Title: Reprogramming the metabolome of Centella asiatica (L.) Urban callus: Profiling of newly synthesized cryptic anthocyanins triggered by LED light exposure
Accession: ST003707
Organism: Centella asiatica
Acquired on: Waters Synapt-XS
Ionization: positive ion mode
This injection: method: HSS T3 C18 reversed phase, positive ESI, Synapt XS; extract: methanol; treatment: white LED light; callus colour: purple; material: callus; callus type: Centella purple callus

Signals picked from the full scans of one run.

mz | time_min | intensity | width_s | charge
280.118 | 14.57 | 3.4e2 | 23 | -
301.096 | 14.57 | 2.3e2 | 14 | -
158.108 | 14.58 | 2.2e2 | 9 | -
207.140 | 14.58 | 3.1e2 | 5 | -
225.153 | 14.59 | 3.3e2 | 5 | -
496.373 | 14.60 | 3.2e2 | 3 | -
217.122 | 14.60 | 2.5e2 | 12 | -
281.267 | 14.60 | 2.4e2 | 1 | -
454.327 | 14.60 | 6.6e2 | 2 | 1
311.245 | 14.60 | 2.3e2 | 2 | -
281.275 | 14.60 | 2.3e2 | 2 | -
319.248 | 14.61 | 4.2e2 | 3 | -
271.250 | 14.61 | 2.2e2 | 3 | -
297.265 | 14.61 | 2.3e2 | 14 | -
319.243 | 14.62 | 2.9e2 | 3 | -
229.159 | 14.63 | 3.6e2 | 5 | -
207.141 | 14.63 | 2.8e2 | 5 | -
575.546 | 14.63 | 3.3e2 | 9 | -
448.357 | 14.63 | 2.8e2 | 2 | 1
492.399 | 14.63 | 2.6e2 | 1 | -
225.152 | 14.63 | 2.5e2 | 6 | -
248.189 | 14.64 | 7.0e2 | 2 | -
224.149 | 14.64 | 2.5e2 | 3 | -
426.316 | 14.64 | 6.6e2 | 3 | 1
470.346 | 14.64 | 4.5e2 | 2 | 1
514.386 | 14.64 | 2.3e2 | 2 | -
170.109 | 14.66 | 3.0e2 | 2 | -
279.256 | 14.67 | 2.3e2 | 4 | -
575.543 | 14.68 | 3.2e2 | 4 | -
480.337 | 14.68 | 3.9e2 | 2 | 1
206.156 | 14.68 | 2.6e2 | 6 | -
248.190 | 14.69 | 6.7e2 | 5 | -
319.244 | 14.69 | 3.2e2 | 1 | -
283.286 | 14.69 | 2.2e2 | 5 | -
342.127 | 14.70 | 3.2e2 | 13 | -
194.132 | 14.71 | 2.5e2 | 3 | -
174.142 | 14.71 | 4.3e2 | 35 | -
187.141 | 14.71 | 4.1e2 | 39 | -
335.242 | 14.71 | 2.2e2 | 4 | -
709.525 | 14.73 | 2.4e2 | 10 | 1
158.110 | 14.74 | 2.8e2 | 4 | -
319.246 | 14.74 | 2.4e2 | 3 | -
335.275 | 14.74 | 2.7e2 | 2 | -
360.274 | 14.74 | 2.5e2 | 1 | -
575.543 | 14.75 | 3.7e2 | 3 | -
217.122 | 14.75 | 3.2e2 | 7 | -
242.302 | 14.75 | 2.6e2 | 6 | -
170.109 | 14.76 | 2.9e2 | 2 | -
301.095 | 14.76 | 2.9e2 | 4 | -
297.269 | 14.76 | 2.3e2 | 2 | -
360.267 | 14.76 | 2.2e2 | 3 | -
277.237 | 14.77 | 2.2e2 | 1 | -
539.361 | 14.77 | 4.9e2 | 2 | 1
447.283 | 14.77 | 3.4e2 | 10 | -
335.282 | 14.77 | 3.0e2 | 6 | -
337.302 | 14.77 | 2.6e2 | 3 | -
317.230 | 14.77 | 2.2e2 | 2 | -
171.162 | 14.78 | 5.0e2 | 38 | -
355.316 | 14.78 | 2.5e2 | 14 | -
342.127 | 14.79 | 3.9e2 | 5 | -
519.356 | 14.79 | 2.6e2 | 3 | -
217.122 | 14.80 | 3.5e2 | 9 | -
337.258 | 14.81 | 2.4e2 | 3 | -
576.555 | 14.82 | 2.2e2 | 4 | -
224.145 | 14.83 | 2.5e2 | 3 | -
342.124 | 14.83 | 2.8e2 | 1 | -
319.252 | 14.83 | 2.4e2 | 4 | -
248.188 | 14.84 | 7.5e2 | 11 | -
281.266 | 14.84 | 3.4e2 | 9 | -
199.198 | 14.84 | 2.9e2 | 10 | -
207.141 | 14.84 | 2.8e2 | 3 | -
166.109 | 14.84 | 3.7e2 | 2 | -
170.110 | 14.85 | 3.8e2 | 17 | -
360.274 | 14.85 | 3.6e2 | 1 | -
339.217 | 14.85 | 2.8e2 | 2 | -
577.561 | 14.85 | 2.1e2 | 5 | -
297.262 | 14.86 | 3.3e2 | 4 | -
278.239 | 14.86 | 6.8e2 | 2 | -
358.262 | 14.87 | 7.5e2 | 2 | -
575.569 | 14.87 | 2.4e2 | 2 | -
269.230 | 14.87 | 3.2e2 | 3 | -
277.202 | 14.88 | 4.6e2 | 2 | -
523.399 | 14.88 | 3.1e2 | 4 | -
709.539 | 14.88 | 2.4e2 | 6 | -
262.158 | 14.89 | 2.6e2 | 1 | -
342.129 | 14.90 | 4.0e2 | 20 | -
230.159 | 14.90 | 3.9e2 | 9 | -
360.267 | 14.90 | 2.5e2 | 3 | -
283.282 | 14.90 | 2.2e2 | 3 | -
313.261 | 14.90 | 4.6e2 | 2 | 1
575.537 | 14.91 | 3.2e2 | 1 | -
313.258 | 14.91 | 4.9e2 | 3 | -
225.152 | 14.91 | 4.0e2 | 14 | -
280.120 | 14.91 | 2.1e2 | 2 | -
319.246 | 14.93 | 2.7e2 | 4 | -
733.523 | 14.93 | 2.2e2 | 5 | -
158.108 | 14.94 | 2.6e2 | 10 | -
224.151 | 14.94 | 2.3e2 | 3 | -
224.141 | 14.94 | 2.3e2 | 3 | -
335.245 | 14.95 | 2.9e2 | 3 | -
301.093 | 14.95 | 2.7e2 | 10 | -
575.535 | 14.95 | 3.8e2 | 1 | -
199.197 | 14.95 | 2.6e2 | 6 | -
709.548 | 14.97 | 2.4e2 | 3 | -
170.112 | 14.97 | 2.3e2 | 1 | -
248.186 | 14.97 | 7.0e2 | 2 | -
360.337 | 14.97 | 2.6e2 | 2 | -
382.323 | 14.98 | 5.5e2 | 2 | -
709.528 | 15.00 | 2.7e2 | 4 | -
166.111 | 15.00 | 5.2e2 | 47 | -
217.120 | 15.00 | 2.2e2 | 2 | -
599.547 | 15.01 | 2.6e2 | 5 | 1
280.119 | 15.01 | 3.6e2 | 5 | -
396.274 | 15.01 | 2.5e2 | 2 | -
396.286 | 15.01 | 2.3e2 | 3 | -
355.249 | 15.02 | 5.1e2 | 2 | -
355.245 | 15.02 | 4.8e2 | 3 | -
404.368 | 15.02 | 4.4e2 | 3 | -
283.283 | 15.02 | 2.2e2 | 10 | -
470.376 | 15.03 | 7.5e2 | 2 | 1
230.158 | 15.03 | 4.4e2 | 6 | -
158.108 | 15.03 | 3.2e2 | 3 | -
400.280 | 15.03 | 3.0e2 | 1 | -
281.198 | 15.03 | 3.0e2 | 3 | -
319.252 | 15.03 | 2.5e2 | 4 | -
514.411 | 15.03 | 4.0e2 | 2 | 1
448.396 | 15.03 | 3.8e2 | 2 | 1
492.428 | 15.03 | 2.8e2 | 3 | 1
281.193 | 15.03 | 2.7e2 | 4 | -
360.276 | 15.03 | 2.4e2 | 6 | -
199.195 | 15.03 | 2.8e2 | 3 | -
599.554 | 15.04 | 2.7e2 | 5 | -
575.538 | 15.04 | 4.0e2 | 2 | -
733.523 | 15.04 | 2.5e2 | 4 | -
224.146 | 15.05 | 2.3e2 | 12 | -
301.097 | 15.06 | 2.7e2 | 3 | -
711.548 | 15.06 | 2.2e2 | 7 | -
709.522 | 15.06 | 2.5e2 | 3 | -
242.311 | 15.07 | 2.7e2 | 1 | -
522.395 | 15.07 | 5.2e2 | 3 | -
677.956 | 15.07 | 3.1e2 | 3 | 2
656.425 | 15.07 | 2.6e2 | 1 | 2
199.197 | 15.08 | 2.9e2 | 16 | -
319.245 | 15.08 | 3.0e2 | 3 | -
399.275 | 15.08 | 2.3e2 | 1 | -
677.937 | 15.08 | 2.3e2 | 2 | -
655.941 | 15.08 | 4.0e2 | 3 | -
653.465 | 15.08 | 2.8e2 | 4 | 2
633.917 | 15.09 | 7.0e2 | 3 | 1
636.397 | 15.09 | 3.6e2 | 2 | 1
636.410 | 15.09 | 3.4e2 | 3 | 1
675.968 | 15.09 | 2.2e2 | 3 | -
609.425 | 15.09 | 6.3e2 | 3 | 2
633.934 | 15.09 | 5.5e2 | 2 | 2
631.440 | 15.09 | 4.3e2 | 3 | 2
653.951 | 15.09 | 2.6e2 | 1 | 2
599.540 | 15.09 | 2.4e2 | 6 | -
733.535 | 15.09 | 2.3e2 | 3 | -
217.125 | 15.09 | 2.2e2 | 4 | -
592.870 | 15.09 | 4.5e2 | 2 | -
631.966 | 15.09 | 2.3e2 | 3 | -
614.391 | 15.10 | 3.9e2 | 3 | 2
301.092 | 15.10 | 2.9e2 | 2 | -
609.435 | 15.10 | 5.0e2 | 3 | 1
242.303 | 15.10 | 3.5e2 | 7 | -
158.109 | 15.11 | 2.3e2 | 5 | -
587.414 | 15.11 | 7.2e2 | 3 | 1
570.355 | 15.11 | 7.1e2 | 1 | 2
592.368 | 15.11 | 5.1e2 | 3 | -
593.381 | 15.11 | 2.5e2 | 2 | -
565.399 | 15.11 | 7.0e2 | 3 | 1
570.363 | 15.11 | 6.3e2 | 2 | 2
548.838 | 15.11 | 4.1e2 | 3 | -
709.541 | 15.11 | 3.1e2 | 1 | -
543.382 | 15.12 | 7.2e2 | 3 | 2
548.344 | 15.12 | 5.9e2 | 3 | -
521.873 | 15.12 | 4.0e2 | 3 | 2
524.341 | 15.13 | 7.6e2 | 2 | -
521.367 | 15.13 | 5.8e2 | 2 | 1
297.266 | 15.13 | 2.8e2 | 2 | -
499.352 | 15.13 | 2.4e2 | 2 | -
534.870 | 15.13 | 2.4e2 | 2 | -
526.321 | 15.13 | 6.5e2 | 1 | 2
504.309 | 15.13 | 5.4e2 | 2 | 2
985.625 | 15.13 | 2.8e2 | 3 | 1
980.665 | 15.14 | 3.4e2 | 3 | 1
360.270 | 15.14 | 2.4e2 | 2 | -
936.632 | 15.14 | 3.6e2 | 2 | -
217.120 | 15.14 | 3.2e2 | 2 | -
980.696 | 15.14 | 2.8e2 | 3 | 1
892.597 | 15.15 | 3.1e2 | 2 | -
733.541 | 15.15 | 2.6e2 | 4 | -
941.571 | 15.15 | 2.2e2 | 2 | -
941.591 | 15.15 | 3.2e2 | 3 | -
892.610 | 15.15 | 3.2e2 | 3 | 1
526.820 | 15.15 | 2.3e2 | 1 | -
848.580 | 15.15 | 3.6e2 | 2 | 1
897.576 | 15.15 | 3.4e2 | 3 | 1
709.529 | 15.15 | 3.2e2 | 9 | 1
848.605 | 15.16 | 3.2e2 | 2 | 1
